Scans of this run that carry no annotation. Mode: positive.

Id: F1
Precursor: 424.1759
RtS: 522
peakList:
  167.9930: 30
  175.1225: 6
  183.1190: 15
  188.1181: 5
  197.1275: 5
  239.1795: 100
  240.1833: 18
  257.1363: 5
  258.1201: 7
  281.0191: 7
  406.1571: 5
  407.1873: 5
  421.3199: 5
  422.3002: 9

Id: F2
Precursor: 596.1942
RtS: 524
peakList:
  175.1098: 13
  191.1432: 40
  192.1464: 35
  291.1615: 20
  373.1456: 9
  383.2196: 18
  446.0934: 78
  447.0924: 20
  521.4106: 10
  540.1339: 43
  541.1356: 12
  542.1310: 11
  581.3478: 9
  596.1949: 100

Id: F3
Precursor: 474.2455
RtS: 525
peakList:
  173.1282: 8
  174.1319: 9
  191.1425: 58
  192.1501: 9
  207.1676: 7
  210.1093: 7
  224.1148: 13
  269.0779: 10
  418.1866: 100
  419.1880: 42
  420.1701: 7
  456.2973: 7
  472.3700: 7
  474.2492: 89

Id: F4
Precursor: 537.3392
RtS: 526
peakList:
  195.0469: 21
  207.1365: 17
  213.0738: 50
  237.1223: 32
  239.1616: 21
  284.1407: 26
  365.1947: 35
  370.1586: 17
  419.3170: 18
  425.2231: 31
  449.7558: 20
  476.3951: 17
  535.3532: 17
  537.3454: 100

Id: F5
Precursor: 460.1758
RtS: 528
peakList:
  207.0917: 4
  209.1336: 23
  210.1376: 4
  222.1074: 4
  227.0253: 4
  237.1264: 100
  238.1307: 12
  239.1393: 3
  279.1779: 4
  293.1923: 19
  300.0471: 4
  356.1163: 36
  357.1196: 10
  358.1165: 5

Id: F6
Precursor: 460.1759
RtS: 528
peakList:
  172.1226: 6
  189.1264: 6
  205.1307: 6
  209.1292: 27
  210.1372: 10
  222.1025: 10
  234.8483: 6
  237.1264: 100
  238.1265: 36
  293.1880: 28
  356.1154: 48
  357.1122: 9
  358.1092: 9
  460.1786: 15

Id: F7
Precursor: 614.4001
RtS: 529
peakList:
  190.1243: 19
  191.1414: 55
  191.1747: 20
  239.1429: 100
  240.1475: 43
  295.2060: 36
  343.2017: 27
  343.2366: 18
  344.2131: 18
  355.1736: 18
  371.2184: 29
  399.2707: 62
  400.2704: 35
  447.2632: 25

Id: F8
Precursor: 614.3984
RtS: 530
peakList:
  191.1416: 60
  239.0990: 12
  239.1427: 100
  240.1457: 19
  265.1555: 14
  294.1408: 12
  295.2067: 40
  296.2061: 15
  343.2051: 91
  344.2089: 12
  371.2007: 12
  385.2172: 12
  399.2689: 49
  447.2631: 30

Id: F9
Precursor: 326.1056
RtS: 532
peakList:
  166.9819: 6
  168.9833: 14
  197.0858: 9
  199.9646: 100
  200.9756: 6
  201.9646: 12
  211.2024: 7
  241.1887: 5
  242.2432: 22
  243.2515: 11
  256.2662: 5
  267.1750: 6
  310.1923: 6
  324.3248: 9

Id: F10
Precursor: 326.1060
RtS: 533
peakList:
  166.9864: 10
  199.9649: 100
  200.8581: 4
  200.9673: 17
  201.9583: 8
  203.0935: 5
  220.9803: 5
  225.0906: 5
  233.2353: 4
  233.9021: 7
  242.2547: 7
  243.2529: 5
  248.8806: 3
  285.8010: 4

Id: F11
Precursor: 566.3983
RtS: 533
peakList:
  177.1630: 12
  187.1180: 11
  191.1419: 100
  239.1421: 76
  239.1784: 12
  240.1542: 17
  295.1973: 21
  321.2225: 10
  351.2703: 28
  352.2676: 14
  399.2705: 58
  400.2635: 14
  401.2340: 10
  415.2704: 32

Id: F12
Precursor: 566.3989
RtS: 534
peakList:
  187.1058: 7
  191.1423: 100
  238.1104: 7
  239.1420: 31
  240.1432: 16
  295.2027: 13
  309.2947: 7
  321.1270: 6
  351.2366: 6
  351.2667: 37
  352.2769: 16
  399.2639: 48
  400.2624: 11
  564.3929: 8

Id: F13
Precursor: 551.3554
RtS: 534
peakList:
  185.0838: 34
  186.0875: 15
  189.0152: 12
  191.1558: 13
  225.1305: 12
  233.1274: 14
  249.2553: 10
  267.0856: 14
  327.1129: 20
  379.2054: 18
  439.2251: 19
  455.2961: 11
  491.3293: 18
  551.3508: 100

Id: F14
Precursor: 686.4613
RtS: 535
peakList:
  219.1729: 17
  243.1055: 4
  269.0177: 4
  279.1227: 100
  280.1287: 10
  335.1854: 28
  391.2477: 6
  427.1802: 4
  435.3072: 6
  445.1888: 76
  446.1871: 19
  471.2393: 4
  501.2448: 6
  501.2885: 4

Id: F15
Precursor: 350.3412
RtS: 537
peakList:
  195.1754: 8
  205.1912: 11
  206.1936: 13
  213.0065: 7
  226.2534: 29
  227.1795: 8
  233.2294: 9
  250.2467: 9
  251.2372: 34
  269.2302: 9
  269.2624: 18
  271.1429: 11
  294.2289: 13
  350.3378: 100

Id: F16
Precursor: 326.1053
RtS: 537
peakList:
  165.9953: 17
  167.9707: 11
  199.9644: 100
  201.9589: 17

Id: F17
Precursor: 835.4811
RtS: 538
peakList:
  240.1466: 3
  253.0877: 3
  274.0413: 3
  336.1497: 4
  353.1536: 3
  412.1573: 3
  507.3039: 3
  598.3561: 3
  617.3948: 3
  775.4523: 3
  777.4808: 3
  807.9974: 3
  818.5369: 3
  835.4794: 100

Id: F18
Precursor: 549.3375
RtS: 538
peakList:
  167.0671: 16
  185.0900: 19
  325.0869: 31
  345.9669: 22
  378.2002: 19
  379.2197: 19
  437.2123: 64
  439.2298: 58
  452.9397: 17
  489.3161: 29
  491.3376: 36
  546.3900: 20
  547.3051: 18
  549.3373: 100

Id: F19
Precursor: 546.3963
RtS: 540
peakList:
  185.0825: 68
  228.0963: 37
  241.1048: 46
  265.1504: 56
  309.1271: 34
  370.2687: 36
  432.2443: 35
  434.2498: 100
  435.2631: 48
  436.2663: 41
  437.2111: 40
  490.2976: 35
  543.4176: 82
  544.4094: 45

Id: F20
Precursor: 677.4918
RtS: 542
peakList:
  224.1177: 61
  291.2224: 70
  294.2458: 53
  311.1475: 78
  349.1801: 54
  355.0978: 57
  406.1840: 49
  537.4879: 62
  566.2982: 52
  578.5160: 69
  617.3984: 100
  617.4389: 51
  620.3516: 57
  674.4769: 56

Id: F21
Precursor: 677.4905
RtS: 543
peakList:
  191.1432: 36
  233.1773: 100
  251.1854: 44
  321.2399: 37
  332.2093: 38
  369.2275: 45
  406.1836: 51
  457.1619: 38
  505.3527: 39
  594.3710: 42
  617.4107: 44
  674.4224: 80
  675.4118: 49
  675.4678: 50

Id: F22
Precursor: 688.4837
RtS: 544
peakList:
  233.1767: 57
  371.2347: 29
  389.2409: 40
  447.2861: 100
  448.3014: 21
  505.3339: 70
  506.3250: 30
  545.3671: 23
  549.4919: 51
  563.3762: 77
  564.3787: 38
  621.4147: 60
  665.4644: 23
  679.4588: 37

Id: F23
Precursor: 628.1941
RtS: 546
peakList:
  223.0647: 30
  225.0423: 42
  266.1397: 24
  281.0511: 26
  285.0079: 33
  286.0109: 17
  299.0614: 75
  341.0128: 14
  355.0687: 100
  356.0711: 30
  357.0672: 26
  359.0288: 38
  360.0275: 20
  373.0765: 18

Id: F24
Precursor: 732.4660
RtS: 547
peakList:
  260.1646: 4
  306.1715: 28
  308.1759: 4
  324.1854: 4
  391.2828: 3
  395.3166: 3
  560.3163: 8
  581.3376: 3
  589.5073: 5
  649.4717: 4
  671.4431: 4
  672.4437: 16
  673.4534: 7
  732.4633: 100

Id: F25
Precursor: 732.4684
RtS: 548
peakList:
  219.1407: 9
  260.1634: 9
  306.1725: 28
  344.1616: 7
  391.2097: 8
  395.3128: 10
  560.3284: 14
  589.5223: 8
  591.5325: 9
  620.3389: 9
  672.4354: 15
  673.4471: 7
  700.4736: 8
  732.4675: 100

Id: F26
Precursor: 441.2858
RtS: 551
peakList:
  179.0534: 15
  181.0688: 14
  218.2143: 11
  229.1515: 12
  244.1839: 15
  250.1263: 20
  273.2268: 11
  277.1601: 97
  295.1709: 100
  296.1819: 28
  381.3261: 15
  438.3961: 21
  438.5059: 15
  439.3711: 25

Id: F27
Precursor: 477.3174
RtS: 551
peakList:
  183.1223: 13
  197.0969: 11
  215.8878: 11
  240.1458: 12
  279.2433: 9
  297.9239: 11
  299.0540: 10
  309.2247: 8
  309.2671: 15
  338.9195: 10
  365.1909: 38
  366.1942: 17
  419.3145: 8
  477.3197: 100

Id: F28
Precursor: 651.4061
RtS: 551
peakList:
  198.1836: 20
  223.0957: 43
  246.1505: 34
  284.1518: 54
  300.2860: 24
  396.2777: 23
  456.2918: 22
  507.4391: 29
  590.4031: 71
  591.4048: 33
  592.3920: 19
  648.4118: 51
  649.4087: 26
  651.4131: 100

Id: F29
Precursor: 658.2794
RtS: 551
peakList:
  217.1655: 24
  239.1438: 11
  290.2174: 10
  295.2057: 100
  296.2137: 13
  387.2252: 18
  404.1124: 32
  413.2405: 11
  492.3021: 18
  554.2098: 9
  577.4581: 15
  599.4477: 41
  602.2241: 11
  658.2725: 47

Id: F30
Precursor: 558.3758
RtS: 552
peakList:
  197.0787: 37
  236.1286: 21
  254.1389: 27
  305.1713: 8
  334.1250: 13
  446.2477: 56
  447.1839: 8
  447.2515: 13
  448.2656: 21
  449.2637: 11
  498.3600: 12
  500.3699: 36
  501.3687: 12
  558.3760: 100

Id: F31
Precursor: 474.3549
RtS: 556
peakList:
  167.0592: 3
  172.0081: 2
  198.0349: 2
  216.1054: 2
  250.1039: 13
  273.2511: 3
  336.2079: 2
  360.2120: 2
  362.2315: 51
  363.2319: 9
  384.1652: 2
  386.2266: 2
  428.3002: 2
  474.3534: 100

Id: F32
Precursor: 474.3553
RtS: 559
peakList:
  188.1054: 9
  212.1192: 9
  249.0889: 12
  250.1044: 15
  251.1068: 10
  305.1314: 32
  310.2282: 9
  360.2135: 9
  361.1875: 15
  362.2285: 53
  363.2418: 15
  436.0935: 8
  472.3352: 19
  474.3527: 100

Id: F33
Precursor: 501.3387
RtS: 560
peakList:
  184.8911: 14
  191.1451: 48
  221.0957: 29
  251.0477: 100
  252.0511: 21
  266.1296: 14
  269.0553: 18
  315.1434: 23
  339.2461: 15
  371.1997: 36
  372.2074: 24
  373.2094: 19
  446.2798: 39
  501.3405: 99

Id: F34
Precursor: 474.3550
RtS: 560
peakList:
  250.1183: 14
  272.1688: 17
  276.1596: 14
  305.1263: 32
  311.2441: 12
  312.2394: 17
  361.1932: 52
  362.2368: 19
  395.2536: 18
  418.2736: 21
  419.2532: 23
  447.3881: 13
  471.3163: 17
  474.3495: 100

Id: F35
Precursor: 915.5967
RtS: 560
peakList:
  203.1043: 9
  204.1143: 4
  259.1682: 100
  260.1771: 16
  261.1701: 5
  269.2723: 3
  283.2662: 4
  413.2643: 7
  739.5437: 4
  808.0098: 3
  857.5610: 4
  913.6661: 3

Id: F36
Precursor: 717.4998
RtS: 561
peakList:
  195.0011: 100
  364.3528: 15
  389.2489: 12
  447.2957: 18
  505.3251: 14
  523.4708: 18
  524.4695: 14
  539.4316: 12
  545.4564: 33
  575.5056: 37
  576.5120: 14
  577.5135: 39
  578.5224: 38
  621.4236: 19

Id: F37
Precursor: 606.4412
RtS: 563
peakList:
  183.1218: 16
  234.1460: 27
  258.1487: 60
  276.1609: 100
  322.1673: 53
  334.2108: 20
  336.1796: 76
  364.1816: 36
  382.1804: 20
  434.2903: 25
  441.1235: 15
  474.3524: 18
  541.4407: 17
  548.2991: 33

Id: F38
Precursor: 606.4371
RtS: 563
peakList:
  207.1382: 15
  217.1217: 30
  235.1328: 20
  258.1526: 53
  276.1593: 100
  286.2229: 16
  322.1660: 23
  323.1616: 22
  336.1806: 29
  434.2920: 28
  435.2947: 15
  494.3036: 22
  559.4628: 15
  606.4419: 38

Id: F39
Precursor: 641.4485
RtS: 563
peakList:
  217.1138: 10
  223.0939: 20
  235.1317: 17
  236.1736: 10
  263.1205: 15
  279.0799: 12
  281.1376: 30
  289.1884: 23
  299.1537: 10
  365.1933: 12
  477.3128: 100
  478.3206: 29
  485.3362: 15
  641.4483: 34

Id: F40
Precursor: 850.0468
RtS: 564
peakList:
  270.2768: 4
  290.9556: 3
  309.1399: 5
  377.2122: 4
  576.5051: 8
  577.5195: 4
  627.4376: 4
  629.0191: 4
  675.9872: 4
  807.9994: 100
  809.0010: 19
  846.6618: 7
  847.5323: 7
  847.6466: 6

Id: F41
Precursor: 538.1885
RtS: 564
peakList:
  175.1149: 17
  186.0773: 13
  208.1420: 9
  225.0365: 10
  226.0957: 20
  226.2628: 9
  243.2173: 9
  260.0922: 11
  282.2803: 32
  363.3006: 10
  371.2031: 100
  372.2004: 12
  401.8322: 8
  515.3404: 11

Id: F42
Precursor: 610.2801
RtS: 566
peakList:
  217.1588: 10
  281.1547: 6
  295.2050: 100
  296.2092: 24
  356.1118: 9
  435.2883: 5
  443.2927: 7
  554.2178: 6
  610.2830: 15

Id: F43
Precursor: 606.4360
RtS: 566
peakList:
  189.1294: 13
  217.1270: 14
  258.1483: 33
  276.1592: 62
  277.1679: 15
  281.1520: 16
  295.2044: 100
  322.1645: 47
  336.1810: 41
  356.1105: 13
  382.1864: 13
  434.2838: 43
  435.2967: 13
  494.3098: 13

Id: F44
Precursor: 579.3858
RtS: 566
peakList:
  188.1042: 10
  207.1204: 6
  235.0388: 6
  317.7786: 6
  327.3051: 7
  393.1814: 6
  435.2555: 9
  446.3367: 6
  466.2460: 9
  467.2684: 17
  468.2762: 8
  576.5238: 7
  577.3747: 18
  579.3907: 100

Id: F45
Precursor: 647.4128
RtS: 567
peakList:
  177.0841: 14
  191.1399: 15
  211.1439: 14
  235.1335: 32
  236.1484: 16
  263.1276: 20
  281.1402: 33
  475.2611: 41
  507.4423: 34
  535.2836: 15
  560.3926: 14
  587.3866: 48
  645.4955: 17
  647.4161: 100

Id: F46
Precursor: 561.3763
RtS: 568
peakList:
  232.2135: 12
  237.1135: 59
  238.1157: 20
  249.1785: 12
  251.0453: 16
  281.2954: 15
  282.2825: 27
  310.3070: 25
  400.7057: 16
  449.2532: 24
  473.3932: 13
  558.4181: 14
  559.4337: 27
  561.3761: 100

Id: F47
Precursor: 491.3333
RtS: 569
peakList:
  207.9809: 13
  241.1962: 22
  265.0655: 14
  269.1484: 14
  282.1893: 10
  319.1950: 10
  321.1220: 17
  368.2956: 17
  377.2182: 14
  379.2082: 56
  381.2263: 11
  488.2239: 15
  489.3145: 12
  491.3342: 100

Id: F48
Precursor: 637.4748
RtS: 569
peakList:
  223.1432: 91
  269.1484: 45
  335.1954: 66
  353.2106: 77
  381.2729: 100
  423.2798: 32
  441.2915: 47
  465.3286: 99
  493.3936: 41
  525.3585: 43
  553.4299: 83
  577.4522: 51
  578.4595: 29
  637.4822: 28

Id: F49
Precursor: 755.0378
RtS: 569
peakList:
  291.2155: 47
  371.2391: 49
  389.2451: 100
  432.2744: 43
  447.2862: 72
  448.2998: 79
  505.3371: 77
  563.3786: 83
  564.3876: 43
  579.5350: 68
  621.4150: 88
  622.4244: 81
  711.9539: 78
  738.4939: 53

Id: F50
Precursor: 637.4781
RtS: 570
peakList:
  223.1409: 59
  251.1367: 49
  269.1515: 55
  311.1565: 53
  353.2023: 40
  363.2629: 60
  381.2724: 100
  423.2862: 75
  441.2929: 35
  465.3304: 35
  495.4417: 76
  553.4196: 41
  577.4550: 26
  637.4783: 28

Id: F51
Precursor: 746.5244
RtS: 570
peakList:
  173.1264: 27
  233.1817: 46
  241.0677: 100
  283.1158: 52
  389.2435: 37
  447.2928: 93
  505.3349: 87
  506.3376: 65
  563.3787: 88
  603.5394: 41
  605.5296: 35
  685.4923: 44
  735.4888: 27
  744.4748: 27

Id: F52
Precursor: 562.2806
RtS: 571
peakList:
  189.1276: 5
  233.1526: 3
  247.2053: 100
  248.2085: 22
  282.2798: 9
  310.3066: 13
  339.2299: 3
  356.1144: 10
  395.2932: 10
  506.2184: 7
  562.2834: 17

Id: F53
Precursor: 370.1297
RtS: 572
peakList:
  165.9813: 7
  166.9930: 9
  167.9729: 6
  199.9653: 100
  200.9679: 12
  201.9641: 17
  228.1353: 3
  235.0361: 3
  241.1899: 3
  286.0705: 3
  313.0522: 4
  314.0681: 23
  315.0657: 4

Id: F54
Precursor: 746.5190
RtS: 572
peakList:
  221.0418: 23
  241.0725: 63
  242.0749: 26
  506.3290: 24
  547.2877: 31
  563.3927: 23
  603.4010: 27
  603.5366: 65
  604.5404: 37
  605.5411: 35
  621.4183: 27
  685.4763: 100
  742.5305: 22
  743.4814: 23

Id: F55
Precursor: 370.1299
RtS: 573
peakList:
  165.9733: 4
  166.9862: 12
  175.1466: 4
  199.9661: 100
  200.9680: 22
  201.9627: 20
  202.9606: 8
  203.1420: 3
  203.9632: 3
  313.0594: 3
  314.0703: 11
  316.0810: 3

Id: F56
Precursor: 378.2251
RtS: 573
peakList:
  221.1260: 4
  249.1504: 3
  250.1566: 3
  264.1743: 8
  265.1789: 2
  320.1470: 26
  321.1444: 7
  332.2663: 2
  333.2347: 2
  336.1643: 2
  363.2006: 32
  364.2037: 6
  365.2023: 2
  378.2242: 100

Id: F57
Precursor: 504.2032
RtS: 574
peakList:
  191.1440: 18
  205.0052: 20
  210.9749: 13
  251.0459: 100
  252.0446: 21
  274.0556: 15
  306.2295: 12
  332.0962: 16
  353.1880: 12
  356.1096: 16
  391.2365: 29
  441.9433: 17
  448.1313: 22
  449.1350: 13

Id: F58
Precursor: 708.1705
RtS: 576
peakList:
  223.0618: 20
  224.0679: 10
  225.0589: 17
  301.0588: 23
  354.3755: 10
  356.0717: 16
  357.0668: 17
  358.0721: 28
  359.0276: 17
  361.0269: 16
  430.0895: 13
  431.0948: 18
  523.4714: 42
  708.1718: 100

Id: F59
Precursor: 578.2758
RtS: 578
peakList:
  207.1381: 100
  209.1392: 8
  243.1195: 9
  299.1641: 23
  302.0370: 9
  316.0751: 12
  355.2305: 22
  356.1103: 67
  357.1205: 24
  358.1134: 11
  466.1462: 15
  522.2133: 65
  523.2114: 38
  524.2261: 10

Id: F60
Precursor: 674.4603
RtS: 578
peakList:
  248.1254: 20
  250.1523: 17
  293.1701: 25
  294.1297: 31
  295.1375: 28
  312.1467: 26
  335.2140: 31
  361.2249: 17
  391.2867: 31
  421.2576: 63
  477.3221: 26
  562.3384: 25
  575.5117: 17
  674.4603: 100

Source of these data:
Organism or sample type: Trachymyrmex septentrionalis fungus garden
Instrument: maXis
Material: fungus garden
Extract: dichloromethane/methanol
Method: C18 reversed phase, ESI, maXis Q-TOF
Project: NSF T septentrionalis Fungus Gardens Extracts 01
